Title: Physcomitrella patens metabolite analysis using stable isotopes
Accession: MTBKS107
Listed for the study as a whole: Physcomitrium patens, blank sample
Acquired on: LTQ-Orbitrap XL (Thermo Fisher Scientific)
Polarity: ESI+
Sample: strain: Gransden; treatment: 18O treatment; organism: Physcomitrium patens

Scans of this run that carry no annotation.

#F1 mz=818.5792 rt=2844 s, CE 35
mz <- c(639.563, 335.189, 783.520, 273.188, 677.689, 782.265, 337.296, 585.551, 801.153, 621.302, 591.624, 437.328, 638.624, 305.046, 243.211, 335.820, 405.462, 555.273, 799.539, 503.357, 527.329, 343.424, 509.211, 473.408, 615.851, 572.510, 521.305, 705.798, 403.442, 458.460, 501.608, 465.460, 361.394, 745.646, 612.211, 696.021)
relInt <- c(100, 74, 66, 36, 27, 26, 21, 21, 19, 19, 18, 17, 14, 13, 13, 12, 11, 11, 11, 10, 10, 10, 9, 9, 9, 8, 8, 8, 8, 8, 8, 7, 7, 7, 7, 7)

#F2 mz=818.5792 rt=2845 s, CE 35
mz <- c(622.750, 640.796, 639.969, 548.709, 769.371, 337.325, 359.318, 537.169, 783.242, 801.416, 509.090, 419.488, 704.904, 733.484, 335.266, 647.500, 621.261, 717.422, 563.277, 748.255, 667.390, 283.192, 493.737, 494.364, 467.140, 659.362, 487.400, 671.025, 569.573, 711.502, 759.491, 473.247, 312.271, 396.366, 784.710, 707.670)
relInt <- c(100, 65, 65, 39, 37, 32, 30, 29, 28, 24, 22, 21, 21, 18, 18, 16, 14, 13, 12, 12, 11, 10, 9, 9, 9, 9, 8, 8, 7, 7, 6, 6, 5, 5, 4, 4)

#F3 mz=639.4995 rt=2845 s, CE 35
mz <- c(621.402, 547.442, 285.288, 565.469, 529.519, 287.296, 603.400, 337.323, 541.371, 555.461, 359.273, 335.238, 381.303, 463.444, 389.263, 363.400, 445.470, 267.225, 515.434, 433.305, 449.335, 339.400, 527.423, 409.499, 365.338, 501.173, 283.331, 593.557, 281.175, 431.205, 421.365, 259.237, 361.383, 383.455, 539.378, 243.150)
relInt <- c(100, 55, 10, 10, 10, 9, 8, 8, 7, 7, 7, 7, 5, 5, 5, 5, 4, 4, 4, 4, 4, 4, 4, 3, 3, 3, 3, 3, 3, 3, 3, 3, 3, 3, 3, 3)

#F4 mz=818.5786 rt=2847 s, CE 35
mz <- c(639.537, 621.584, 800.477, 783.305, 335.383, 658.282, 389.281, 361.383, 529.739, 787.455, 585.945, 304.230, 531.060, 764.856, 337.379, 448.917, 283.274, 705.593, 589.096, 799.222, 359.290, 561.050, 759.321, 669.470, 730.619, 527.609, 565.620, 573.278, 488.915, 692.483, 433.274, 681.412, 459.192, 481.500, 655.683, 533.144)
relInt <- c(100, 49, 38, 37, 24, 17, 14, 13, 10, 10, 10, 9, 9, 7, 7, 7, 6, 6, 6, 6, 6, 6, 6, 5, 5, 5, 5, 5, 4, 4, 4, 4, 4, 4, 3, 3)

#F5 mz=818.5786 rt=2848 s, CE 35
mz <- c(640.241, 800.903, 335.874, 801.552, 621.989, 584.427, 787.767, 410.486, 434.947, 530.269, 688.317, 337.292, 631.238, 545.487, 652.394, 563.121, 511.712, 543.545, 547.012, 493.544, 733.533, 475.185, 731.574, 295.156, 787.163, 369.256, 413.429, 605.187, 255.269, 723.446, 767.155, 606.934, 765.108, 766.071, 705.792, 792.068)
relInt <- c(100, 60, 47, 28, 27, 22, 18, 18, 17, 15, 15, 14, 13, 13, 13, 13, 11, 11, 11, 10, 10, 10, 9, 8, 8, 8, 8, 8, 7, 7, 7, 7, 7, 7, 6, 6)

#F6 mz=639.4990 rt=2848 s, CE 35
mz <- c(621.445, 547.551, 529.411, 565.409, 337.348, 285.308, 389.341, 361.243, 335.323, 555.393, 611.546, 363.413, 287.240, 603.584, 267.284, 359.274, 527.492, 541.618, 461.322, 283.293, 487.377, 473.436, 339.365, 449.473, 511.475, 365.272, 593.462, 423.391, 513.380, 435.224, 321.332, 227.214, 481.345, 397.342, 485.283, 537.521)
relInt <- c(100, 56, 15, 13, 10, 10, 8, 8, 7, 6, 6, 6, 6, 5, 5, 5, 5, 4, 4, 4, 4, 4, 4, 4, 4, 4, 4, 4, 4, 4, 3, 3, 3, 3, 3, 3)

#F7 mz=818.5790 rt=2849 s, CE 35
mz <- c(639.539, 335.253, 621.519, 774.562, 361.381, 337.259, 547.339, 638.612, 529.465, 661.688, 285.260, 800.639, 783.267, 799.693, 561.541, 656.520, 579.425, 481.433, 479.079, 509.330, 646.618, 347.221, 525.683, 261.302, 562.336, 772.812, 589.208, 383.245, 532.537, 747.551, 676.664, 351.354, 627.087, 741.744, 557.763, 801.424)
relInt <- c(100, 58, 35, 13, 12, 11, 10, 9, 8, 8, 8, 8, 8, 8, 6, 6, 6, 5, 5, 5, 4, 4, 4, 4, 4, 4, 4, 3, 3, 3, 3, 3, 3, 3, 3, 3)

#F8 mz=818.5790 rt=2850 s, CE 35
mz <- c(640.325, 335.122, 787.759, 801.934, 800.987, 530.440, 535.285, 563.490, 783.333, 678.387, 802.599, 622.365, 461.355, 497.335, 757.592, 476.158, 483.489, 723.355, 337.419, 773.514, 649.853, 621.478, 707.525, 593.464, 393.651, 618.650, 302.231, 647.394, 494.673, 547.476, 730.657, 349.026, 403.330, 604.235, 784.497, 548.758)
relInt <- c(100, 46, 26, 26, 25, 23, 22, 21, 19, 18, 18, 18, 17, 16, 15, 15, 15, 15, 15, 15, 15, 14, 12, 12, 12, 11, 11, 11, 10, 10, 10, 9, 9, 9, 9, 9)

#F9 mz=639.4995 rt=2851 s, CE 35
mz <- c(621.430, 547.441, 529.475, 565.616, 555.341, 285.251, 269.308, 287.264, 337.297, 335.315, 389.340, 449.417, 501.407, 421.255, 513.314, 361.254, 527.318, 267.226, 435.336, 603.270, 423.497, 387.265, 431.345, 365.277, 311.325, 611.480, 487.449, 407.246, 511.478, 417.308, 455.342, 473.287, 447.471, 363.376, 537.295, 403.397)
relInt <- c(100, 51, 15, 14, 10, 8, 8, 7, 7, 7, 6, 5, 5, 5, 5, 5, 5, 4, 4, 4, 4, 4, 4, 4, 4, 4, 4, 4, 4, 4, 4, 3, 3, 3, 3, 3)

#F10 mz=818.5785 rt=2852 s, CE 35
mz <- c(639.520, 621.575, 799.917, 335.333, 765.475, 677.509, 801.391, 583.638, 783.439, 337.327, 800.686, 787.282, 443.429, 361.407, 263.161, 758.725, 336.154, 798.439, 387.118, 489.489, 417.383, 511.492, 525.129, 379.398, 533.521, 457.540, 563.401, 390.413, 733.243, 507.251, 728.559, 529.096, 449.244, 774.495, 515.552, 497.150)
relInt <- c(100, 16, 15, 15, 14, 11, 11, 10, 9, 8, 8, 7, 7, 6, 6, 6, 6, 6, 6, 4, 4, 4, 4, 4, 3, 3, 3, 3, 3, 3, 3, 3, 3, 2, 2, 2)

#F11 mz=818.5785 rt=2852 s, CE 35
mz <- c(801.664, 640.088, 732.869, 634.084, 756.498, 781.549, 413.391, 503.957, 531.318, 359.998, 547.956, 474.488, 481.530, 673.480, 589.262, 525.470, 769.803, 523.470, 742.623, 649.582, 782.734, 622.413, 542.681, 361.349, 789.372, 743.889, 381.239, 335.068, 784.061, 733.948, 640.851, 534.891, 528.764, 429.481, 757.734, 450.941)
relInt <- c(100, 94, 66, 43, 36, 35, 34, 34, 32, 30, 30, 27, 26, 26, 25, 23, 23, 21, 21, 21, 20, 20, 20, 19, 19, 19, 18, 17, 17, 16, 15, 15, 14, 13, 13, 13)

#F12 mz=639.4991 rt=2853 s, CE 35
mz <- c(621.489, 547.421, 529.409, 565.489, 337.215, 285.224, 335.379, 541.448, 361.334, 287.229, 555.492, 487.475, 527.354, 445.397, 381.333, 269.336, 463.393, 389.417, 501.414, 359.178, 267.285, 603.618, 325.161, 363.374, 513.332, 311.370, 417.402, 299.255, 435.289, 283.329, 351.280, 377.386, 339.292, 495.338, 447.240, 406.986)
relInt <- c(100, 47, 22, 13, 11, 10, 8, 7, 7, 7, 7, 7, 5, 5, 5, 5, 5, 5, 5, 5, 4, 4, 4, 4, 4, 4, 4, 4, 4, 4, 3, 3, 3, 3, 3, 3)

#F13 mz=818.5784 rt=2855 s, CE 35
mz <- c(639.466, 337.321, 621.432, 800.560, 799.555, 783.126, 461.472, 737.070, 787.110, 361.154, 307.293, 453.527, 773.307, 397.449, 424.002, 264.716, 542.811, 760.389, 255.077, 724.948, 489.728, 629.472, 263.170, 425.517, 443.334, 751.543, 783.731, 561.239, 359.411, 321.255, 755.205, 495.223, 757.399, 522.426, 720.695, 745.382)
relInt <- c(100, 12, 11, 10, 10, 8, 7, 6, 5, 5, 4, 4, 4, 4, 4, 4, 4, 4, 3, 3, 3, 3, 3, 3, 3, 3, 3, 3, 2, 2, 2, 2, 2, 2, 2, 2)

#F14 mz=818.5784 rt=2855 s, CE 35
mz <- c(640.522, 563.210, 801.668, 718.534, 541.268, 535.535, 540.066, 781.479, 639.411, 380.173, 703.487, 800.813, 549.582, 662.441, 660.657, 589.503, 504.173, 770.590, 501.236, 362.411, 417.010, 678.228, 697.695, 473.274, 735.712, 505.577, 622.459, 548.560, 566.435, 361.316, 707.625, 631.618, 791.618, 560.412, 545.300, 649.693)
relInt <- c(100, 52, 50, 49, 48, 37, 37, 37, 37, 35, 35, 33, 32, 32, 32, 30, 28, 25, 24, 23, 22, 21, 21, 21, 20, 19, 18, 17, 17, 16, 15, 15, 15, 14, 14, 14)

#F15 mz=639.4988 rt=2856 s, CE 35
mz <- c(621.389, 547.445, 529.477, 555.523, 565.466, 287.250, 337.302, 335.330, 361.318, 359.259, 389.281, 267.186, 513.410, 541.454, 603.459, 269.191, 379.293, 449.342, 283.187, 527.554, 593.629, 333.325, 611.500, 435.238, 391.317, 461.274, 501.480, 447.242, 511.381, 311.352, 495.385, 569.198, 583.554, 351.286, 381.209, 475.336)
relInt <- c(100, 48, 17, 12, 11, 9, 8, 8, 8, 6, 6, 5, 5, 5, 5, 4, 4, 4, 4, 4, 4, 4, 4, 4, 4, 4, 4, 3, 3, 3, 3, 3, 3, 3, 3, 3)

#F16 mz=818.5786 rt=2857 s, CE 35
mz <- c(639.376, 335.231, 621.460, 799.518, 783.511, 787.397, 800.287, 758.278, 677.118, 285.112, 646.017, 391.168, 573.837, 281.050, 677.792, 360.877, 268.886, 672.754, 773.215, 507.445, 771.434, 782.562, 347.273, 485.567, 536.680, 515.225, 785.565, 686.659, 669.366, 676.346, 760.462, 519.399, 656.250, 675.226, 266.299, 627.423)
relInt <- c(100, 23, 16, 10, 10, 8, 8, 6, 5, 5, 5, 4, 4, 4, 4, 4, 3, 3, 3, 3, 3, 3, 2, 2, 2, 2, 2, 2, 2, 2, 2, 2, 2, 2, 2, 2)

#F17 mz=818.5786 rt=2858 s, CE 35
mz <- c(801.488, 640.597, 800.759, 678.473, 525.290, 337.284, 735.178, 503.363, 659.387, 783.043, 703.465, 511.364, 336.294, 352.369, 269.162, 733.028, 646.386, 530.469, 639.552, 360.371, 775.687, 361.313, 630.541, 493.544, 633.666, 535.757, 362.310, 286.302, 679.547, 605.378, 750.060, 614.867, 561.468, 774.737, 532.395, 472.983)
relInt <- c(100, 78, 77, 42, 37, 37, 36, 36, 33, 29, 25, 23, 19, 18, 16, 15, 15, 15, 14, 14, 13, 13, 13, 12, 11, 10, 10, 10, 10, 10, 10, 9, 9, 9, 9, 9)

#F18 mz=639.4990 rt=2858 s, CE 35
mz <- c(621.471, 547.567, 529.439, 565.608, 555.420, 337.236, 267.198, 287.230, 335.250, 603.544, 389.338, 541.419, 527.456, 269.317, 537.260, 449.410, 511.420, 473.304, 339.273, 363.219, 397.399, 361.397, 383.304, 515.497, 379.376, 279.300, 359.238, 201.222, 481.250, 463.442, 593.260, 283.218, 611.353, 445.389, 299.317, 487.513)
relInt <- c(100, 53, 17, 13, 10, 9, 8, 8, 7, 7, 7, 6, 6, 6, 6, 5, 5, 5, 5, 4, 4, 4, 4, 4, 4, 4, 4, 4, 3, 3, 3, 3, 3, 3, 3, 3)

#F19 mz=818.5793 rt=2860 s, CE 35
mz <- c(639.616, 335.135, 638.995, 799.783, 361.298, 676.844, 337.296, 800.844, 621.431, 782.501, 783.379, 772.518, 359.204, 589.305, 703.750, 497.487, 648.562, 659.768, 677.560, 279.284, 765.111, 547.907, 778.046, 384.858, 566.239, 285.212, 447.285, 622.045, 579.499, 525.244, 269.237, 619.544, 555.447, 501.413, 774.128, 479.190)
relInt <- c(100, 34, 22, 19, 14, 14, 10, 8, 7, 7, 6, 6, 6, 5, 5, 5, 5, 5, 5, 4, 4, 4, 4, 4, 4, 4, 4, 4, 4, 3, 3, 3, 3, 3, 3, 3)

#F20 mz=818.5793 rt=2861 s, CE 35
mz <- c(640.629, 622.494, 639.385, 548.488, 335.292, 800.473, 801.512, 678.492, 359.330, 787.351, 336.114, 673.374, 537.341, 353.806, 777.551, 399.201, 422.981, 656.304, 713.698, 734.353, 361.354, 784.316, 452.343, 535.193, 680.452, 481.253, 677.245, 663.657, 349.262, 761.728, 451.369, 577.553, 566.452, 763.379, 633.185, 373.354)
relInt <- c(100, 80, 64, 39, 38, 30, 25, 22, 20, 19, 19, 19, 18, 18, 18, 17, 17, 16, 15, 14, 14, 14, 14, 13, 12, 12, 11, 11, 11, 10, 9, 9, 9, 9, 8, 8)

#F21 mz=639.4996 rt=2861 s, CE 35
mz <- c(621.414, 547.407, 529.361, 565.397, 285.304, 335.296, 541.553, 287.188, 337.349, 555.504, 603.600, 269.188, 449.351, 463.450, 519.392, 501.466, 527.422, 423.405, 363.214, 311.213, 387.250, 367.314, 359.399, 513.380, 447.385, 487.356, 475.432, 325.309, 611.480, 361.378, 267.245, 351.199, 333.308, 243.224, 583.356, 377.388)
relInt <- c(100, 54, 18, 12, 8, 8, 7, 7, 7, 6, 5, 5, 5, 4, 4, 4, 4, 4, 4, 4, 4, 4, 4, 4, 4, 3, 3, 3, 3, 3, 3, 3, 3, 3, 3, 3)

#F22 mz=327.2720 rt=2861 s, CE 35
mz <- c(309.203, 249.181, 213.003, 227.149, 291.305, 281.048, 142.970, 155.115, 199.006, 169.171, 230.817, 225.154, 267.083, 183.128, 131.051, 125.017, 197.197, 141.098, 221.217)
relInt <- c(100, 9, 8, 7, 5, 4, 3, 3, 3, 2, 1, 1, 1, 1, 1, 1, 1, 1, 1)

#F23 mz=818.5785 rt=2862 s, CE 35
mz <- c(639.444, 335.322, 621.463, 361.332, 783.378, 337.290, 547.434, 800.948, 287.296, 497.212, 243.182, 527.484, 359.120, 529.543, 799.449, 487.317, 269.329, 782.629, 267.170, 363.323, 765.511, 747.453, 555.305, 565.405, 333.228, 431.260)
relInt <- c(100, 39, 16, 10, 8, 7, 6, 4, 3, 3, 3, 2, 2, 2, 2, 1, 1, 1, 1, 1, 1, 1, 1, 1, 1, 1)

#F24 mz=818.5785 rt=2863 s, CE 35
mz <- c(640.260, 802.022, 714.404, 784.593, 801.034, 506.974, 603.642, 288.295, 447.349, 759.294, 465.685, 687.862, 657.819, 641.030, 336.097, 745.408, 583.751, 789.034, 374.211, 769.582, 539.239, 802.775, 621.443, 325.150, 354.313, 609.292, 395.286, 680.381, 673.501, 729.563, 620.241, 599.363, 739.734, 760.556, 686.441, 262.221)
relInt <- c(100, 30, 22, 19, 18, 17, 16, 14, 14, 13, 13, 12, 12, 10, 10, 10, 9, 8, 8, 8, 8, 7, 7, 7, 6, 6, 6, 6, 6, 6, 6, 6, 5, 5, 5, 5)

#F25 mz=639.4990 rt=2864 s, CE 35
mz <- c(621.475, 547.442, 565.475, 529.388, 287.188, 620.860, 603.552, 555.387, 541.500, 335.313, 337.269, 285.272, 363.261, 269.323, 501.340, 267.228, 527.436, 359.132, 611.476, 367.263, 361.224, 449.349, 487.462, 511.440, 475.441, 515.238, 409.374, 293.192, 463.335, 423.427, 323.217, 459.415, 339.309, 431.374, 283.177, 447.331)
relInt <- c(100, 52, 12, 11, 9, 8, 8, 8, 7, 7, 7, 5, 5, 5, 5, 5, 4, 4, 4, 4, 4, 4, 4, 4, 4, 4, 4, 3, 3, 3, 3, 3, 3, 3, 3, 3)

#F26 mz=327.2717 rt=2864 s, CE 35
mz <- c(309.223, 249.168, 213.062, 129.104, 291.207, 227.100, 155.092, 143.138, 111.135, 281.146, 109.098, 199.195, 157.090, 169.015, 185.119, 197.146, 171.157, 298.923, 123.084, 131.129, 267.073, 241.106, 153.129, 141.152)
relInt <- c(100, 9, 8, 5, 5, 4, 3, 3, 3, 3, 2, 2, 2, 2, 1, 1, 1, 1, 1, 1, 1, 1, 1, 1)

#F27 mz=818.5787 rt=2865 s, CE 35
mz <- c(639.404, 335.364, 621.472, 361.371, 783.379, 337.227, 547.498, 287.248, 801.338, 497.231, 359.381, 285.295, 529.565, 782.761, 747.470, 800.533, 765.520, 269.286, 333.273, 501.464, 527.065, 261.272)
relInt <- c(100, 38, 15, 11, 7, 6, 6, 3, 2, 2, 2, 2, 2, 2, 2, 2, 2, 1, 1, 1, 1, 1)

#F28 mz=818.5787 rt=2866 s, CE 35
mz <- c(800.718, 750.627, 640.482, 801.690, 678.506, 528.333, 758.276, 622.357, 765.297, 362.444, 639.176, 737.804, 703.341, 732.447, 461.221, 361.235, 491.053, 548.196, 803.038, 358.998, 573.547, 335.292, 707.456, 541.349, 760.269, 804.194, 563.358, 782.977, 720.453, 529.701, 499.378, 685.789, 781.661, 657.644, 747.651, 338.274)
relInt <- c(100, 79, 79, 79, 63, 58, 52, 50, 48, 47, 46, 45, 41, 38, 38, 36, 36, 36, 32, 31, 30, 29, 28, 28, 28, 27, 26, 26, 25, 24, 23, 23, 21, 20, 17, 17)

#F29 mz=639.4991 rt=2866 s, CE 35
mz <- c(621.435, 547.405, 529.459, 565.484, 541.395, 335.356, 285.281, 287.320, 555.494, 337.354, 603.449, 527.399, 359.262, 361.412, 501.396, 389.317, 269.265, 513.486, 267.228, 487.266, 421.343, 243.174, 283.248, 445.453, 379.210, 511.468, 259.163, 457.360, 433.364, 463.399, 397.388, 583.503, 403.313, 383.361, 447.501, 449.503)
relInt <- c(100, 56, 18, 14, 10, 9, 9, 8, 7, 7, 6, 6, 6, 6, 4, 4, 4, 4, 4, 4, 4, 4, 3, 3, 3, 3, 3, 3, 3, 3, 3, 3, 3, 3, 3, 3)

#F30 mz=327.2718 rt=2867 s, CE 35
mz <- c(309.181, 249.207, 213.173, 227.120, 291.258, 129.111, 143.136, 281.133, 155.035, 111.113, 299.164, 109.140, 185.071, 199.067, 169.020, 266.994, 157.110, 183.141)
relInt <- c(100, 7, 6, 6, 5, 4, 3, 3, 3, 2, 2, 2, 2, 2, 2, 1, 1, 1)

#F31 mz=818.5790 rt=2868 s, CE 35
mz <- c(639.429, 335.290, 621.520, 361.268, 783.422, 547.490, 337.331, 801.226, 529.511, 243.297, 497.169, 765.487, 359.297, 287.283, 285.312, 363.396, 782.661, 800.500, 527.502, 333.222, 487.448, 747.697, 799.828, 541.309, 555.448, 513.408)
relInt <- c(100, 34, 15, 10, 9, 6, 6, 3, 2, 2, 2, 2, 2, 2, 2, 2, 2, 1, 1, 1, 1, 1, 1, 1, 1, 1)

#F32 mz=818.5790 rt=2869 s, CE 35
mz <- c(639.682, 801.563, 640.637, 243.279, 336.407, 577.130, 563.265, 335.205, 286.356, 802.316, 784.234, 362.791, 809.401, 490.738, 732.680, 622.417, 735.596, 260.797, 674.188, 435.418, 405.304, 788.415, 740.326, 629.477, 783.348, 759.574, 603.998, 645.485, 534.798, 345.078, 715.718, 621.564, 244.177, 575.761, 302.971, 519.268)
relInt <- c(100, 97, 92, 39, 35, 31, 30, 29, 26, 26, 24, 23, 22, 21, 21, 21, 21, 19, 18, 16, 15, 15, 15, 14, 14, 14, 14, 13, 13, 12, 12, 11, 11, 11, 11, 11)

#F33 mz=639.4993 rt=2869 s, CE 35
mz <- c(621.459, 547.409, 529.476, 565.498, 335.288, 337.287, 555.398, 287.240, 487.326, 603.435, 541.483, 285.267, 527.476, 361.372, 363.385, 463.524, 267.228, 269.339, 501.422, 359.281, 389.322, 583.498, 283.350, 461.294, 431.338, 421.300, 513.513, 447.403, 473.316, 471.423, 509.254, 339.336, 405.305, 445.505, 365.432, 489.353)
relInt <- c(100, 53, 17, 12, 10, 9, 8, 7, 6, 6, 6, 6, 5, 5, 5, 5, 4, 4, 4, 4, 4, 4, 4, 4, 4, 3, 3, 3, 3, 3, 3, 3, 3, 3, 3, 3)

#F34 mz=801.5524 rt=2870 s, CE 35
mz <- c(639.475, 660.615, 783.434, 758.537, 681.624, 545.165, 765.529, 723.444, 747.235, 245.126, 377.448, 678.576, 766.545, 519.239, 757.406, 490.905, 677.468, 491.567, 551.171, 732.438, 729.082, 371.255, 413.170, 427.187, 499.348, 475.354, 459.712, 653.811, 621.022, 574.951, 333.146, 379.211, 705.722, 659.485, 557.612, 511.329)
relInt <- c(100, 60, 56, 40, 20, 15, 12, 11, 11, 11, 10, 10, 10, 9, 8, 8, 8, 7, 7, 7, 7, 6, 6, 6, 6, 6, 6, 5, 5, 5, 5, 5, 5, 5, 5, 5)

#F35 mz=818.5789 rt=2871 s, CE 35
mz <- c(639.427, 335.333, 621.426, 361.221, 783.477, 337.308, 547.452, 287.270, 497.264, 359.265, 529.516, 269.254, 334.726, 285.310, 765.411, 800.673, 801.361, 782.767, 513.429, 501.365, 527.469, 555.395, 565.514, 261.299, 541.422, 515.543, 363.362)
relInt <- c(100, 35, 17, 12, 9, 6, 5, 3, 3, 3, 3, 2, 2, 2, 2, 2, 1, 1, 1, 1, 1, 1, 1, 1, 1, 1, 1)

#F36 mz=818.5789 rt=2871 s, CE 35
mz <- c(783.185, 801.235, 640.131, 335.294, 800.098, 640.761, 338.261, 799.384, 509.253, 450.657, 291.266, 336.042, 802.342, 760.495, 498.199, 489.528, 663.481, 521.342, 674.296, 508.411, 784.260, 633.023, 244.210, 631.434, 731.497, 435.475, 733.051, 423.366, 737.932, 727.369, 344.186, 287.147, 351.026, 260.849, 477.713, 755.790)
relInt <- c(100, 94, 74, 74, 45, 40, 38, 37, 34, 29, 29, 25, 22, 22, 21, 21, 21, 20, 19, 19, 18, 17, 17, 16, 16, 14, 14, 13, 13, 13, 13, 12, 12, 12, 12, 12)

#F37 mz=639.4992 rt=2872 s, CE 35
mz <- c(621.395, 547.472, 529.519, 565.464, 335.335, 287.210, 555.447, 285.273, 337.173, 541.494, 527.296, 603.577, 269.325, 487.463, 501.401, 361.254, 449.349, 363.305, 377.366, 445.409, 409.233, 423.376, 243.305, 523.450, 267.286, 463.326, 473.435, 511.573, 593.415, 435.276, 431.285, 379.234, 421.366, 353.377, 513.308, 417.208)
relInt <- c(100, 52, 15, 12, 11, 9, 9, 9, 8, 7, 6, 6, 6, 5, 5, 5, 5, 4, 4, 4, 4, 4, 4, 4, 4, 4, 4, 4, 4, 4, 4, 4, 4, 3, 3, 3)

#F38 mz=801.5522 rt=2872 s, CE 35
mz <- c(639.428, 783.432, 758.712, 660.288, 747.532, 731.471, 395.381, 413.127, 609.462, 433.103, 678.610, 669.519, 651.443, 693.384, 563.401, 765.674, 748.654, 267.718, 729.766, 375.362, 469.245, 505.330, 652.047, 665.622, 527.563, 577.748, 637.936, 687.606, 755.290, 568.469, 425.171, 705.714, 419.275, 589.643, 305.999, 502.247)
relInt <- c(100, 58, 58, 47, 16, 12, 11, 9, 9, 9, 9, 8, 7, 7, 6, 6, 6, 6, 6, 5, 5, 5, 5, 4, 4, 4, 4, 4, 4, 4, 4, 4, 4, 4, 4, 3)

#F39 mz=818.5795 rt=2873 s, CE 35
mz <- c(639.419, 335.214, 621.503, 783.172, 361.402, 547.529, 337.311, 243.232, 287.275, 497.173, 800.874, 765.393, 529.513, 359.239, 269.273, 285.280, 555.432, 261.286, 363.332, 360.794, 333.329, 527.503, 501.498, 801.543)
relInt <- c(100, 37, 16, 11, 9, 5, 5, 3, 3, 3, 2, 2, 2, 2, 2, 2, 1, 1, 1, 1, 1, 1, 1, 1)

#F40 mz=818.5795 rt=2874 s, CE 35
mz <- c(640.458, 801.722, 641.089, 678.144, 706.901, 335.389, 784.185, 773.526, 740.878, 619.616, 650.006, 431.019, 529.680, 724.356, 497.256, 536.719, 551.457, 639.690, 783.110, 337.391, 800.817, 414.477, 388.260, 799.659, 657.255, 759.628, 231.219, 291.096, 361.225, 487.461, 493.424, 650.649, 562.559)
relInt <- c(100, 82, 51, 45, 43, 42, 37, 35, 35, 33, 31, 27, 24, 22, 20, 18, 17, 17, 16, 15, 14, 14, 13, 12, 12, 11, 9, 9, 9, 9, 8, 7, 6)
